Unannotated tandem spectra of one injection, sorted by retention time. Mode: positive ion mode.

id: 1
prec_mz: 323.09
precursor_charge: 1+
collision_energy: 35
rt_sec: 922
ions:
  - [146.10, 9999]
  - [304.98, 3786]

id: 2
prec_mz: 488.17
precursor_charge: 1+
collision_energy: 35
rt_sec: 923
ions:
  - [146.12, 576]
  - [305.09, 612]
  - [323.06, 9999]
  - [470.15, 350]

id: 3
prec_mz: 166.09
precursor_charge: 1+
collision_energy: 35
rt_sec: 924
ions:
  - [120.05, 9999]
  - [121.09, 801]
  - [149.09, 531]

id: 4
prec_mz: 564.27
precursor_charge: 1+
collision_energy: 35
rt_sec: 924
ions:
  - [166.11, 9999]
  - [325.06, 632]
  - [399.16, 224]
  - [435.11, 279]
  - [490.15, 442]
  - [546.29, 258]

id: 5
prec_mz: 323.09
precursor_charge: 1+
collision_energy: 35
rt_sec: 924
ions:
  - [146.12, 9999]
  - [304.91, 3947]

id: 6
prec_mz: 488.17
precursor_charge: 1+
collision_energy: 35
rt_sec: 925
ions:
  - [146.10, 538]
  - [305.10, 493]
  - [323.05, 9999]
  - [470.29, 217]

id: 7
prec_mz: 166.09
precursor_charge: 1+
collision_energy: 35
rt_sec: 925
ions:
  - [120.02, 9999]
  - [121.09, 817]
  - [148.92, 565]

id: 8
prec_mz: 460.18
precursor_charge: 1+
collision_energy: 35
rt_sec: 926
ions:
  - [166.12, 9999]

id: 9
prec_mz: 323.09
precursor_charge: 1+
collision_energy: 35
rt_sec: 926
ions:
  - [146.05, 9999]
  - [304.94, 4162]

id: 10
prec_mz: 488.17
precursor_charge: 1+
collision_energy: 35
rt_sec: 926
ions:
  - [146.10, 610]
  - [305.02, 449]
  - [323.02, 9999]
  - [470.29, 261]

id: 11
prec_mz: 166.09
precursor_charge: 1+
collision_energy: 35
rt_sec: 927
ions:
  - [120.09, 9999]
  - [121.06, 806]
  - [149.05, 457]

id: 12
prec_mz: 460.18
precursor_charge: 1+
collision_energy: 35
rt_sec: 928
ions:
  - [166.07, 9999]

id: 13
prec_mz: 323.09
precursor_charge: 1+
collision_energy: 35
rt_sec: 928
ions:
  - [146.10, 9999]
  - [304.95, 4043]

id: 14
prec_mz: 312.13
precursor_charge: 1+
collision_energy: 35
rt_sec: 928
ions:
  - [105.01, 317]
  - [127.03, 231]
  - [231.02, 2585]
  - [248.92, 1216]
  - [259.04, 529]
  - [276.88, 9999]

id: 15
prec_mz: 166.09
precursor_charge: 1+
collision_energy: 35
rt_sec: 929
ions:
  - [120.03, 9999]
  - [121.09, 853]
  - [149.11, 473]

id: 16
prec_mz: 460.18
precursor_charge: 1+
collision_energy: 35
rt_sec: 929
ions:
  - [166.12, 9999]

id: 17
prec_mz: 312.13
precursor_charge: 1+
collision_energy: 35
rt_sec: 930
ions:
  - [105.05, 329]
  - [127.07, 208]
  - [231.04, 2474]
  - [248.38, 223]
  - [249.04, 955]
  - [259.21, 536]
  - [276.91, 9999]

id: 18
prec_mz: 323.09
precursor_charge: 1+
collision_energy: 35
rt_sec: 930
ions:
  - [146.06, 9999]
  - [263.20, 206]
  - [304.50, 663]
  - [305.11, 4018]

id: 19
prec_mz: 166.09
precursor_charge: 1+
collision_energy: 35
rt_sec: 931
ions:
  - [120.05, 9999]
  - [121.06, 835]
  - [149.07, 476]

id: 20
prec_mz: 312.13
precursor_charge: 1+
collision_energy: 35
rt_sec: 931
ions:
  - [105.06, 387]
  - [127.12, 219]
  - [231.05, 2956]
  - [248.31, 202]
  - [249.07, 1194]
  - [259.19, 635]
  - [276.39, 1522]
  - [277.01, 9999]

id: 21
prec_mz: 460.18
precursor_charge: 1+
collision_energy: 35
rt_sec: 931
ions:
  - [166.06, 9999]
  - [442.05, 261]

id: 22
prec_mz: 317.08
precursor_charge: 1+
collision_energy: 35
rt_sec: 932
ions:
  - [231.15, 729]
  - [248.13, 216]
  - [271.12, 579]
  - [273.19, 9999]

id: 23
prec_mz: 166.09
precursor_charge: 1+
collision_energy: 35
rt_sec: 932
ions:
  - [120.01, 9999]
  - [121.06, 778]
  - [149.05, 488]

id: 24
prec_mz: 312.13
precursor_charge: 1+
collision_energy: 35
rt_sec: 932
ions:
  - [105.07, 310]
  - [231.00, 2315]
  - [249.06, 884]
  - [259.12, 586]
  - [276.94, 9999]

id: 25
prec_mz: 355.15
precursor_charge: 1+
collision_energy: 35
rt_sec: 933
ions:
  - [164.05, 1200]
  - [182.05, 9999]
  - [302.21, 218]
  - [319.18, 1091]
  - [336.38, 730]
  - [337.03, 4982]

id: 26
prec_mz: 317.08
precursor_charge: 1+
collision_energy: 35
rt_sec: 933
ions:
  - [227.11, 202]
  - [231.19, 726]
  - [248.14, 279]
  - [271.06, 603]
  - [273.15, 9999]

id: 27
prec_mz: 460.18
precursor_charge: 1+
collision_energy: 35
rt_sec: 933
ions:
  - [166.06, 9999]
  - [313.29, 677]
  - [441.35, 243]
  - [442.30, 707]
  - [450.55, 491]
  - [451.45, 208]

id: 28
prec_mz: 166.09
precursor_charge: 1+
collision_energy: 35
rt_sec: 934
ions:
  - [120.07, 9999]
  - [121.09, 800]
  - [125.96, 229]
  - [149.06, 459]

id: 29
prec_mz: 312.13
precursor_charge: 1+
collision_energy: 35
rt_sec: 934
ions:
  - [105.08, 310]
  - [127.01, 225]
  - [231.07, 2641]
  - [248.94, 1057]
  - [259.21, 589]
  - [266.12, 204]
  - [276.91, 9999]

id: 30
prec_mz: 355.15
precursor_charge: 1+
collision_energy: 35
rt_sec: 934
ions:
  - [164.10, 1052]
  - [182.00, 9999]
  - [319.13, 911]
  - [320.20, 206]
  - [336.41, 891]
  - [337.02, 5649]

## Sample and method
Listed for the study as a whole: Medicago truncatula, blank sample
MS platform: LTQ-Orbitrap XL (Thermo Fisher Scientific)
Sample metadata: organism: Medicago truncatula; tissue: shoot; treatment: Unlabeled
Project: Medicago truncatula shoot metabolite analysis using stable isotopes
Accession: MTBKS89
